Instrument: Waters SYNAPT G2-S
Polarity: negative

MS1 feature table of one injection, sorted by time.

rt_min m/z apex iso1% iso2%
0.11 336.856 2.0e2 - -
0.14 524.845 4.8e2 - -
0.14 360.876 3.1e2 - -
0.14 168.907 2.6e2 - -
0.16 582.771 2.5e2 - -
0.16 500.827 2.4e2 - -
0.16 86.977 2.4e2 - -
0.16 666.839 2.0e2 - -
0.17 667.734 2.6e2 - -
0.17 180.899 2.3e2 - -
0.17 236.871 1.9e2 - -
0.19 738.805 2.2e2 - -
0.19 728.707 2.1e2 - -
0.19 510.814 1.9e2 - -
0.19 286.891 1.9e2 - -
0.22 557.787 2.3e2 - -
0.22 166.926 1.9e2 - -
0.22 497.817 1.9e2 - -
0.24 152.913 2.4e2 - -
0.25 612.783 4.2e2 - -
0.25 261.890 2.8e2 - -
0.25 379.818 2.4e2 - -
0.25 291.884 1.8e2 - -
0.27 245.888 3.6e2 - -
0.27 157.012 3.3e2 - -
0.27 246.920 2.6e2 - -
0.29 467.854 3.3e2 - -
0.29 532.764 1.9e2 - -
0.29 596.843 1.9e2 - -
0.29 718.850 1.7e2 - -
0.31 426.862 4.5e2 - -
0.31 392.885 3.4e2 - -
0.31 241.911 3.1e2 - -
0.31 266.870 3.1e2 - -
0.31 556.880 1.7e2 - -
0.31 752.731 1.7e2 - -
0.31 161.909 1.6e2 - -
0.32 510.880 3.9e2 - -
0.32 628.780 3.0e2 - -
0.32 702.748 2.3e2 - -
0.32 292.890 2.2e2 - -
0.32 532.844 1.9e2 - -
0.32 578.866 1.7e2 - -
0.32 465.844 1.5e2 - -
0.34 784.696 4.0e2 - -
0.34 499.825 3.4e2 - -
0.34 428.899 3.4e2 - -
0.34 558.797 3.1e2 - -
0.34 634.764 2.6e2 - -
0.34 260.916 2.5e2 - -
0.34 738.795 2.5e2 - -
0.34 420.846 2.4e2 - -
0.36 178.051 3.9e2 - -
0.36 500.823 2.7e2 - -
0.36 848.700 1.9e2 - -
0.37 458.879 3.4e2 - -
0.37 390.895 2.9e2 - -
0.37 508.876 2.9e2 - -
0.37 432.839 2.8e2 - -
0.37 786.737 2.4e2 - -
0.37 238.915 2.4e2 - -
0.37 461.805 2.3e2 - -
0.37 194.925 1.9e2 - -
0.37 375.842 1.9e2 - -
0.40 444.869 7.3e2 - -
0.40 558.791 3.2e2 - -
0.40 488.835 2.6e2 - -
0.40 192.929 2.3e2 - -
0.40 442.829 2.0e2 - -
0.42 462.774 3.9e2 - -
0.42 322.906 3.8e2 - -
0.42 598.752 2.9e2 - -
0.42 534.874 2.6e2 - -
0.42 232.916 2.4e2 - -
0.42 866.665 1.6e2 - -
0.44 273.882 3.7e2 - -
0.44 232.926 3.6e2 - -
0.44 424.820 3.4e2 - -
0.44 556.822 3.0e2 - -
0.44 170.944 2.6e2 - -
0.44 420.810 2.6e2 - -
0.45 340.868 5.0e2 - -
0.45 650.765 3.7e2 - -
0.45 748.720 3.2e2 - -
0.45 527.182 2.4e2 - -
0.45 448.836 2.2e2 - -
0.45 686.783 1.7e2 - -
0.47 408.856 4.2e2 - -
0.47 680.766 3.2e2 - -
0.47 528.859 2.8e2 - -
0.47 160.923 2.0e2 - -
0.49 195.904 4.0e2 - -
0.49 431.839 3.6e2 - -
0.49 316.874 2.0e2 - -
0.51 308.893 4.9e2 - -
0.51 434.918 2.7e2 - -
0.51 352.859 2.6e2 - -
0.51 738.805 2.4e2 - -
0.51 270.889 2.0e2 - -
0.51 874.684 1.5e2 - -
